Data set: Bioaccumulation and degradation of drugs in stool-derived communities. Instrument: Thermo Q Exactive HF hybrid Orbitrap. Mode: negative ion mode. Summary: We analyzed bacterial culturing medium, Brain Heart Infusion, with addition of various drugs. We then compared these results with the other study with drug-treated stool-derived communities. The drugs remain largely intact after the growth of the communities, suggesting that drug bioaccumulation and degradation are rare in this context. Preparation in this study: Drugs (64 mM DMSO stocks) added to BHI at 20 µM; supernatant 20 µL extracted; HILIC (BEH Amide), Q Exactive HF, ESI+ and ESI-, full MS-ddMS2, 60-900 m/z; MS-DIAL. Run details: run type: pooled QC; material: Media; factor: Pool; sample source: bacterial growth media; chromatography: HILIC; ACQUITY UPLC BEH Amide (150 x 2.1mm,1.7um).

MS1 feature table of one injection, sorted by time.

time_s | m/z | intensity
167 | 430.193 | 4.1e5
167 | 307.115 | 2.9e5
167 | 224.077 | 2.4e5
167 | 473.153 | 2.2e5
167 | 325.017 | 1.7e5
167 | 651.348 | 1.3e5
167 | 224.023 | 5.7e5
167 | 500.237 | 3.6e5
167 | 691.236 | 2.9e5
167 | 452.178 | 2.0e5
167 | 216.110 | 1.8e5
167 | 521.210 | 1.5e5
167 | 229.083 | 1.1e6
167 | 387.189 | 9.2e5
167 | 428.215 | 5.7e5
167 | 338.184 | 5.6e5
167 | 320.173 | 5.2e5
167 | 263.071 | 4.7e5
167 | 572.116 | 4.5e5
167 | 407.168 | 4.2e5
167 | 385.257 | 2.9e5
167 | 444.174 | 2.5e5
167 | 406.183 | 2.5e5
167 | 216.051 | 2.3e5
167 | 339.087 | 1.6e5
167 | 278.088 | 1.4e5
168 | 517.214 | 1.4e6
168 | 504.148 | 1.0e6
168 | 74.024 | 8.9e5
168 | 431.179 | 6.8e5
168 | 188.104 | 5.9e5
168 | 513.232 | 4.7e5
168 | 353.183 | 3.8e5
168 | 200.056 | 2.6e5
168 | 327.168 | 2.1e5
168 | 101.071 | 2.1e5
168 | 264.109 | 1.9e5
168 | 571.274 | 1.8e5
168 | 404.168 | 1.5e5
168 | 379.136 | 1.3e5
168 | 292.167 | 1.3e6
168 | 373.173 | 1.2e6
168 | 253.131 | 1.2e6
168 | 499.253 | 1.1e6
168 | 290.136 | 1.1e6
168 | 116.928 | 8.6e5
168 | 429.199 | 6.3e5
168 | 180.981 | 4.7e5
168 | 287.136 | 3.8e5
168 | 85.028 | 3.6e5
168 | 369.043 | 3.5e5
168 | 549.088 | 3.4e5
168 | 447.210 | 2.9e5
168 | 180.077 | 2.6e5
168 | 105.031 | 2.1e5
168 | 303.082 | 2.0e5
168 | 231.061 | 1.8e5
168 | 381.153 | 1.6e5
169 | 403.149 | 1.3e6
169 | 392.114 | 1.0e6
169 | 546.735 | 7.3e5
169 | 389.168 | 6.8e5
169 | 246.109 | 6.8e5
169 | 72.008 | 5.9e5
169 | 238.987 | 4.2e5
169 | 325.053 | 3.3e5
169 | 445.194 | 3.2e5
169 | 190.280 | 3.0e5
169 | 191.763 | 3.0e5
169 | 529.264 | 2.2e5
169 | 210.007 | 2.0e5
169 | 357.226 | 1.5e5
169 | 172.022 | 1.5e5
169 | 87.008 | 1.0e6
169 | 586.285 | 5.6e5
169 | 604.247 | 5.4e5
169 | 331.162 | 5.1e5
169 | 295.094 | 4.7e5
169 | 111.019 | 4.5e5
169 | 502.216 | 4.1e5
169 | 88.987 | 4.0e5
169 | 95.024 | 4.0e5
169 | 399.054 | 3.5e5
169 | 191.037 | 2.9e5
169 | 658.307 | 2.8e5
169 | 262.057 | 2.6e5
169 | 335.146 | 2.6e5
169 | 268.050 | 2.2e5
169 | 474.221 | 2.1e5
169 | 211.001 | 1.8e5
169 | 435.236 | 1.7e5
170 | 191.029 | 1.1e6
170 | 147.042 | 1.1e6
170 | 183.970 | 9.2e5
170 | 195.992 | 7.1e5
170 | 315.081 | 6.1e5
170 | 297.086 | 6.0e5
170 | 279.018 | 5.8e5
170 | 293.099 | 5.4e5
170 | 201.981 | 5.4e5
170 | 393.994 | 4.6e5
170 | 383.114 | 4.6e5
170 | 182.996 | 4.3e5
170 | 365.157 | 3.9e5
170 | 132.042 | 3.8e5
170 | 419.131 | 3.4e5
170 | 382.173 | 2.4e5
170 | 261.073 | 1.7e5
170 | 138.984 | 1.3e6
170 | 280.104 | 1.2e6
170 | 220.082 | 8.8e5
170 | 417.163 | 8.7e5
170 | 129.019 | 7.8e5
170 | 374.169 | 7.1e5
170 | 193.035 | 6.0e5
170 | 629.309 | 5.9e5
170 | 253.014 | 5.7e5
170 | 85.028 | 4.1e5
170 | 404.187 | 4.0e5
170 | 94.994 | 3.1e5
170 | 365.120 | 3.1e5
170 | 345.050 | 3.0e5
170 | 260.039 | 2.7e5
170 | 278.125 | 2.4e5
170 | 303.962 | 2.4e5
170 | 459.137 | 2.0e5
170 | 302.563 | 1.8e5
170 | 261.109 | 1.5e5
170 | 262.093 | 1.5e5
170 | 111.029 | 1.3e5
170 | 248.077 | 1.3e5
170 | 239.077 | 1.4e6
170 | 174.088 | 1.2e6
170 | 456.210 | 6.3e5
170 | 145.551 | 4.6e5
170 | 345.142 | 4.5e5
170 | 146.542 | 4.1e5
170 | 602.196 | 3.6e5
170 | 397.146 | 2.8e5
170 | 289.067 | 2.6e5
170 | 286.974 | 1.8e5
171 | 318.131 | 1.3e6
171 | 393.152 | 7.8e5
171 | 202.083 | 6.6e5
171 | 343.210 | 4.7e5
171 | 324.168 | 3.5e5
171 | 337.126 | 3.1e5
171 | 574.214 | 2.8e5
171 | 190.035 | 2.4e5
171 | 78.958 | 1.8e5
171 | 416.179 | 1.8e5
171 | 474.184 | 1.5e5
171 | 171.006 | 7.7e5
171 | 276.120 | 7.1e5
171 | 308.099 | 5.8e5
171 | 329.220 | 4.0e5
171 | 215.033 | 3.8e5
171 | 711.406 | 2.0e5
171 | 415.184 | 1.7e5
172 | 523.325 | 1.2e6
172 | 293.049 | 5.4e5
172 | 559.199 | 5.0e5
172 | 385.173 | 4.0e5
172 | 235.076 | 3.9e5
172 | 537.168 | 3.0e5
172 | 504.232 | 2.6e5
172 | 423.152 | 2.3e5
172 | 446.152 | 1.5e5
172 | 432.210 | 1.4e5
172 | 210.991 | 1.2e6
172 | 377.086 | 1.1e6
172 | 315.204 | 9.7e5
172 | 459.045 | 6.7e5
172 | 511.098 | 6.1e5
172 | 415.231 | 5.4e5
172 | 701.275 | 5.2e5
172 | 473.163 | 4.0e5
172 | 601.211 | 3.0e5
172 | 122.072 | 2.6e5
172 | 166.062 | 2.1e5
172 | 499.180 | 2.0e5
172 | 441.035 | 1.5e5
172 | 532.189 | 1.5e5
172 | 218.030 | 1.4e5
172 | 589.210 | 1.2e6
172 | 341.109 | 1.2e6
172 | 545.184 | 1.0e6
172 | 431.104 | 9.5e5
172 | 547.227 | 9.0e5
172 | 558.216 | 8.7e5
172 | 354.179 | 8.0e5
172 | 729.232 | 6.4e5
172 | 228.064 | 6.2e5
172 | 250.093 | 5.2e5
172 | 598.285 | 5.0e5
172 | 96.778 | 4.3e5
172 | 96.780 | 3.7e5
172 | 401.168 | 3.2e5
172 | 600.299 | 3.1e5
172 | 373.192 | 3.1e5
